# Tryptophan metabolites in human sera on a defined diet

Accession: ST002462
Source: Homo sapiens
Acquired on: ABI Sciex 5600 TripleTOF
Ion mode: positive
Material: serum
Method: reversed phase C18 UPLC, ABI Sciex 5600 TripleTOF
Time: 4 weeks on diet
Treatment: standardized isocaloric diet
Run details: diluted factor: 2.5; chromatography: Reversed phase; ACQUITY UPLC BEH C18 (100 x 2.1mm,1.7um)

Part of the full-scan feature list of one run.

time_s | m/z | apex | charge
25 | 98.067 | 6.9e1 | -
25 | 275.922 | 6.4e1 | -
25 | 172.150 | 4.9e1 | -
28 | 133.042 | 1.6e2 | -
30 | 341.133 | 1.7e2 | -
30 | 181.114 | 1.4e2 | -
30 | 381.323 | 1.2e2 | -
30 | 297.291 | 1.1e2 | -
30 | 216.162 | 9.7e1 | -
30 | 221.180 | 9.6e1 | -
30 | 165.082 | 8.1e1 | -
30 | 156.117 | 8.0e1 | -
30 | 121.036 | 8.0e1 | -
30 | 172.113 | 7.7e1 | -
30 | 201.099 | 7.6e1 | -
30 | 179.085 | 6.5e1 | -
30 | 144.975 | 5.8e1 | -
30 | 116.938 | 5.8e1 | -
30 | 158.168 | 5.7e1 | -
30 | 124.050 | 5.4e1 | -
30 | 171.120 | 5.3e1 | -
30 | 445.173 | 4.5e1 | -
30 | 186.167 | 4.4e1 | -
32 | 152.086 | 5.8e1 | -
32 | 172.011 | 4.9e1 | -
35 | 384.346 | 2.0e2 | -
35 | 235.193 | 1.5e2 | -
35 | 182.082 | 1.4e2 | -
35 | 158.097 | 7.5e1 | -
35 | 104.017 | 5.5e1 | -
37 | 84.965 | 4.6e2 | -
37 | 56.968 | 3.4e2 | -
37 | 68.986 | 3.1e2 | -
37 | 125.997 | 1.0e2 | -
37 | 188.194 | 8.2e1 | -
37 | 239.263 | 6.8e1 | -
37 | 357.110 | 3.4e1 | -
39 | 111.019 | 7.4e2 | -
39 | 313.179 | 2.1e2 | -
39 | 223.126 | 1.9e2 | -
39 | 182.980 | 1.4e2 | -
39 | 86.999 | 1.4e2 | -
39 | 115.095 | 1.2e2 | -
39 | 271.294 | 1.2e2 | -
39 | 281.082 | 1.0e2 | -
39 | 161.112 | 9.0e1 | -
39 | 129.115 | 7.6e1 | -
39 | 131.129 | 6.1e1 | -
39 | 100.048 | 5.8e1 | -
44 | 335.163 | 5.8e2 | -
44 | 313.071 | 3.9e2 | -
44 | 177.078 | 3.9e2 | -
44 | 424.945 | 2.2e2 | -
44 | 423.095 | 2.2e2 | -
44 | 492.940 | 1.5e2 | -
44 | 343.065 | 1.5e2 | -
44 | 239.113 | 1.2e2 | -
44 | 356.951 | 1.1e2 | -
44 | 351.138 | 1.0e2 | -
44 | 279.160 | 9.7e1 | -
44 | 310.203 | 7.8e1 | -
44 | 211.164 | 7.7e1 | -
44 | 152.082 | 6.6e1 | -
44 | 215.077 | 6.5e1 | -
46 | 114.076 | 4.2e2 | -
46 | 413.314 | 3.9e2 | 1
46 | 136.060 | 3.7e2 | -
46 | 395.084 | 3.1e2 | -
46 | 353.169 | 1.5e2 | -
46 | 268.058 | 9.8e1 | -
46 | 161.144 | 9.7e1 | -
46 | 233.122 | 9.6e1 | -
46 | 205.112 | 6.4e1 | -
46 | 191.123 | 6.1e1 | -
46 | 254.974 | 5.7e1 | -
46 | 224.116 | 5.3e1 | -
48 | 336.053 | 5.3e2 | 1
48 | 169.111 | 3.3e2 | -
48 | 393.128 | 3.1e2 | -
48 | 361.823 | 2.5e2 | -
48 | 179.108 | 2.3e2 | -
48 | 287.102 | 2.2e2 | -
48 | 449.063 | 2.1e2 | -
48 | 200.088 | 1.3e2 | -
48 | 205.175 | 8.7e1 | -
48 | 381.065 | 8.3e1 | -
48 | 213.097 | 6.2e1 | -
48 | 165.078 | 6.2e1 | -
51 | 192.097 | 2.2e2 | -
51 | 497.379 | 1.9e2 | -
51 | 158.482 | 1.9e2 | -
51 | 176.954 | 1.6e2 | -
51 | 336.168 | 1.3e2 | -
51 | 235.130 | 5.3e1 | -
53 | 310.948 | 7.9e2 | -
53 | 463.081 | 6.3e2 | -
53 | 448.941 | 6.1e2 | -
53 | 364.972 | 6.0e2 | -
53 | 447.945 | 4.5e2 | -
53 | 258.927 | 3.6e2 | -
53 | 491.090 | 2.7e2 | -
53 | 472.046 | 2.6e2 | -
53 | 429.601 | 2.6e2 | -
53 | 350.072 | 1.9e2 | -
53 | 394.919 | 1.8e2 | -
53 | 404.050 | 1.7e2 | -
53 | 421.320 | 1.5e2 | -
53 | 393.342 | 1.4e2 | -
53 | 371.072 | 1.3e2 | -
53 | 396.917 | 6.8e1 | -
53 | 269.164 | 5.0e1 | -
53 | 297.198 | 4.8e1 | -
55 | 197.120 | 6.1e2 | -
55 | 178.076 | 3.5e2 | -
58 | 371.146 | 5.4e2 | -
58 | 246.118 | 1.4e2 | -
58 | 194.137 | 1.4e2 | -
58 | 278.253 | 1.3e2 | -
60 | 84.051 | 7.0e2 | -
60 | 138.066 | 5.7e2 | -
60 | 145.063 | 5.1e2 | -
60 | 298.094 | 1.8e2 | -
60 | 201.064 | 9.8e1 | -
65 | 187.076 | 2.9e2 | -
67 | 186.104 | 4.5e2 | -
67 | 158.975 | 4.2e2 | -
67 | 142.063 | 2.8e2 | -
67 | 148.110 | 1.7e2 | -
67 | 103.047 | 1.1e2 | -
67 | 145.943 | 1.0e2 | -
69 | 84.087 | 4.5e2 | -
69 | 167.086 | 2.0e2 | -
69 | 242.185 | 1.2e2 | -
71 | 62.993 | 4.5e2 | -
71 | 78.783 | 3.9e2 | -
74 | 152.022 | 7.8e2 | -
74 | 144.079 | 5.9e2 | -
74 | 86.066 | 4.5e2 | -
74 | 355.173 | 3.0e2 | -
74 | 186.128 | 2.9e2 | -
74 | 241.182 | 2.8e2 | -
74 | 102.063 | 2.7e2 | -
74 | 314.121 | 2.5e2 | -
74 | 373.140 | 2.4e2 | -
74 | 146.094 | 2.3e2 | -
74 | 311.161 | 1.9e2 | -
74 | 104.077 | 1.8e2 | -
74 | 277.097 | 1.8e2 | -
74 | 161.111 | 1.6e2 | -
74 | 74.065 | 1.5e2 | -
74 | 142.099 | 1.3e2 | -
74 | 195.137 | 8.3e1 | -
74 | 141.106 | 6.4e1 | -
76 | 269.117 | 7.0e2 | -
76 | 298.148 | 5.0e2 | -
76 | 274.122 | 4.0e2 | -
76 | 310.148 | 3.1e2 | -
76 | 220.133 | 2.6e2 | -
76 | 156.081 | 2.4e2 | -
76 | 134.118 | 1.3e2 | -
76 | 384.349 | 1.3e2 | -
76 | 157.079 | 1.2e2 | -
76 | 203.112 | 1.1e2 | -
76 | 100.047 | 4.2e1 | -
78 | 243.110 | 3.8e2 | -
78 | 258.991 | 1.9e2 | -
81 | 369.394 | 3.9e2 | -
81 | 215.039 | 2.4e2 | -
81 | 154.099 | 2.1e2 | -
81 | 139.124 | 7.6e1 | -
81 | 111.018 | 7.0e1 | -
83 | 84.050 | 6.0e2 | -
83 | 220.203 | 1.2e2 | -
83 | 187.126 | 4.6e1 | -
85 | 168.086 | 7.3e1 | -
85 | 145.112 | 4.8e1 | -
88 | 195.133 | 7.4e1 | -
88 | 170.099 | 4.9e1 | -
88 | 153.104 | 4.0e1 | -
90 | 352.350 | 5.4e2 | -
90 | 353.357 | 4.8e2 | -
90 | 205.109 | 4.2e2 | -
90 | 297.291 | 4.2e2 | -
90 | 284.129 | 4.1e2 | -
90 | 249.215 | 3.8e2 | -
90 | 306.115 | 3.5e2 | -
90 | 230.163 | 3.4e2 | -
90 | 198.143 | 3.3e2 | -
90 | 227.162 | 3.1e2 | -
90 | 184.113 | 2.5e2 | -
90 | 219.195 | 2.4e2 | -
90 | 271.295 | 2.4e2 | -
90 | 373.144 | 2.3e2 | -
90 | 193.144 | 2.3e2 | -
90 | 270.123 | 2.0e2 | -
90 | 115.095 | 1.9e2 | -
90 | 211.130 | 1.7e2 | -
90 | 112.084 | 1.5e2 | -
90 | 155.098 | 1.4e2 | -
90 | 141.177 | 1.4e2 | -
90 | 99.052 | 1.4e2 | -
90 | 141.082 | 1.3e2 | -
90 | 111.127 | 1.3e2 | -
90 | 139.053 | 1.3e2 | -
90 | 158.167 | 1.1e2 | -
90 | 157.144 | 1.1e2 | -
90 | 107.057 | 1.0e2 | -
90 | 180.121 | 9.1e1 | -
90 | 255.261 | 8.2e1 | -
90 | 186.166 | 7.7e1 | -
90 | 99.125 | 7.3e1 | -
90 | 127.085 | 7.0e1 | -
90 | 236.200 | 6.9e1 | -
90 | 209.145 | 6.5e1 | -
90 | 156.117 | 5.6e1 | -
90 | 242.283 | 5.3e1 | -
90 | 124.050 | 5.0e1 | -
90 | 149.073 | 4.1e1 | -
90 | 72.049 | 3.8e1 | -
92 | 110.069 | 1.9e2 | -
92 | 101.031 | 6.8e1 | -
94 | 158.034 | 3.1e2 | -
94 | 139.015 | 1.9e2 | -
94 | 111.016 | 1.3e2 | -
94 | 129.029 | 1.1e2 | -
94 | 140.083 | 9.0e1 | -
94 | 139.087 | 7.1e1 | -
94 | 151.089 | 7.0e1 | -
94 | 161.113 | 6.5e1 | -
94 | 119.098 | 6.2e1 | -
94 | 139.066 | 6.0e1 | -
94 | 83.055 | 5.8e1 | -
94 | 97.072 | 3.8e1 | -
94 | 185.208 | 3.5e1 | -
94 | 116.115 | 3.4e1 | -
97 | 181.044 | 2.1e2 | -
99 | 316.172 | 3.4e2 | -
99 | 258.163 | 2.4e2 | -
99 | 383.337 | 1.9e2 | -
99 | 136.052 | 1.8e2 | -
99 | 372.144 | 1.6e2 | -
99 | 270.311 | 1.3e2 | -
99 | 141.106 | 1.1e2 | -
99 | 201.975 | 1.0e2 | -
99 | 327.115 | 9.6e1 | -
99 | 163.128 | 7.0e1 | -
99 | 257.276 | 6.9e1 | -
99 | 119.064 | 5.8e1 | -
99 | 206.108 | 5.7e1 | -
99 | 178.141 | 5.6e1 | -
99 | 202.130 | 5.6e1 | -
99 | 354.361 | 3.9e1 | -
101 | 154.083 | 1.3e2 | -
101 | 135.129 | 7.2e1 | -
101 | 445.174 | 5.1e1 | -
101 | 97.109 | 3.7e1 | -
106 | 80.055 | 2.2e2 | -
106 | 87.051 | 2.0e2 | -
106 | 55.012 | 1.9e2 | -
106 | 59.052 | 1.6e2 | -
106 | 175.129 | 1.5e2 | -
106 | 90.062 | 1.3e2 | -
106 | 132.077 | 1.2e2 | -
106 | 235.194 | 8.8e1 | -
106 | 172.150 | 6.7e1 | -
106 | 135.057 | 6.7e1 | -
106 | 108.054 | 5.7e1 | -
106 | 131.129 | 5.4e1 | -
106 | 56.015 | 3.6e1 | -
108 | 231.202 | 7.4e2 | -
108 | 369.393 | 4.7e2 | -
108 | 271.122 | 3.8e2 | -
108 | 341.132 | 3.3e2 | -
108 | 232.204 | 3.1e2 | -
108 | 116.079 | 2.6e2 | -
108 | 370.396 | 2.6e2 | -
108 | 150.944 | 2.5e2 | -
108 | 165.108 | 2.4e2 | -
108 | 203.166 | 1.9e2 | -
108 | 185.112 | 1.8e2 | -
108 | 171.096 | 1.8e2 | -
108 | 221.181 | 1.6e2 | -
108 | 127.160 | 1.5e2 | -
108 | 123.127 | 1.4e2 | -
108 | 113.141 | 1.3e2 | -
108 | 95.093 | 1.2e2 | -
108 | 107.915 | 1.1e2 | -
108 | 102.062 | 1.1e2 | -
108 | 158.096 | 1.0e2 | -
108 | 115.060 | 8.7e1 | -
108 | 190.126 | 7.5e1 | -
111 | 68.016 | 7.8e2 | -
111 | 225.281 | 6.5e2 | 1
111 | 100.084 | 5.0e2 | -
111 | 192.052 | 2.4e2 | -
111 | 146.041 | 1.7e2 | -
111 | 82.071 | 1.1e2 | -
111 | 187.079 | 9.8e1 | -
111 | 151.126 | 9.5e1 | -
111 | 177.075 | 8.8e1 | -
111 | 351.346 | 7.6e1 | -
111 | 188.147 | 5.0e1 | -
111 | 133.081 | 5.0e1 | -
111 | 148.053 | 4.1e1 | -
111 | 90.910 | 3.4e1 | -
113 | 149.106 | 7.1e2 | -
113 | 353.360 | 5.4e2 | -
113 | 149.037 | 5.3e2 | -
113 | 127.050 | 4.9e2 | -
113 | 148.946 | 4.4e2 | -
113 | 99.123 | 4.3e2 | -
113 | 133.941 | 3.8e2 | -
113 | 123.064 | 3.6e2 | -
113 | 140.106 | 3.4e2 | -
113 | 217.129 | 3.2e2 | -
113 | 182.135 | 2.9e2 | -
113 | 381.322 | 2.8e2 | -
113 | 143.047 | 2.6e2 | -
113 | 88.083 | 2.0e2 | -
113 | 193.143 | 2.0e2 | -
113 | 160.112 | 1.8e2 | -
113 | 146.094 | 1.7e2 | -
113 | 114.100 | 1.5e2 | -
113 | 111.054 | 1.5e2 | -
113 | 97.035 | 1.4e2 | -
115 | 135.939 | 1.2e2 | -
115 | 163.092 | 1.0e2 | -
115 | 154.102 | 8.8e1 | -
115 | 297.115 | 7.8e1 | -
115 | 200.149 | 6.2e1 | -
115 | 230.128 | 5.9e1 | -
115 | 167.051 | 4.7e1 | -
115 | 135.091 | 4.5e1 | -
117 | 131.942 | 2.4e2 | -
117 | 137.935 | 6.9e1 | -
117 | 116.116 | 6.1e1 | -
117 | 142.063 | 6.0e1 | -
120 | 162.073 | 2.6e2 | -
120 | 391.330 | 2.2e2 | -
120 | 313.179 | 1.5e2 | -
120 | 145.046 | 1.4e2 | -
120 | 175.133 | 1.1e2 | -
120 | 139.125 | 1.1e2 | -
120 | 157.110 | 9.9e1 | -
120 | 207.196 | 8.6e1 | -
120 | 176.945 | 8.1e1 | -
120 | 195.139 | 7.6e1 | -
120 | 133.113 | 7.1e1 | -
120 | 219.127 | 7.0e1 | -
120 | 170.096 | 6.3e1 | -
120 | 143.122 | 6.3e1 | -
120 | 189.977 | 6.2e1 | -
120 | 229.169 | 6.0e1 | -
120 | 137.145 | 4.7e1 | -
120 | 81.038 | 4.5e1 | -
124 | 209.114 | 7.9e2 | -
124 | 279.125 | 2.4e2 | -
124 | 94.072 | 2.2e2 | -
124 | 146.073 | 1.8e2 | -
124 | 221.178 | 1.6e2 | -
124 | 137.083 | 1.3e2 | -
124 | 168.081 | 1.2e2 | -
124 | 367.343 | 9.6e1 | -
124 | 155.195 | 9.2e1 | -
124 | 255.258 | 9.1e1 | -
124 | 358.243 | 9.0e1 | -
124 | 211.165 | 8.9e1 | -
124 | 261.178 | 8.1e1 | -
124 | 164.087 | 8.0e1 | -
124 | 141.177 | 7.9e1 | -
124 | 327.115 | 7.2e1 | -
124 | 81.076 | 7.2e1 | -
124 | 215.151 | 7.1e1 | -
124 | 143.093 | 7.0e1 | -
124 | 339.306 | 4.9e1 | -
124 | 88.046 | 4.8e1 | -
124 | 142.136 | 3.8e1 | -
127 | 173.096 | 2.6e2 | -
127 | 126.033 | 1.0e2 | -
127 | 279.188 | 7.4e1 | -
127 | 85.107 | 7.2e1 | -
127 | 356.111 | 6.6e1 | -
129 | 247.988 | 4.1e2 | -
129 | 203.992 | 3.4e2 | -
129 | 353.356 | 3.0e2 | -
129 | 155.018 | 2.6e2 | -
129 | 259.148 | 2.2e2 | -
129 | 189.026 | 2.1e2 | -
129 | 206.045 | 1.9e2 | -
129 | 335.165 | 1.8e2 | -
129 | 198.108 | 1.8e2 | -
129 | 98.992 | 1.8e2 | -
129 | 326.180 | 1.6e2 | -
129 | 201.976 | 1.6e2 | -
129 | 372.146 | 1.5e2 | -
129 | 215.037 | 1.2e2 | -
129 | 140.000 | 1.1e2 | -
129 | 250.065 | 1.1e2 | -
129 | 188.985 | 1.0e2 | -
129 | 226.286 | 1.0e2 | -
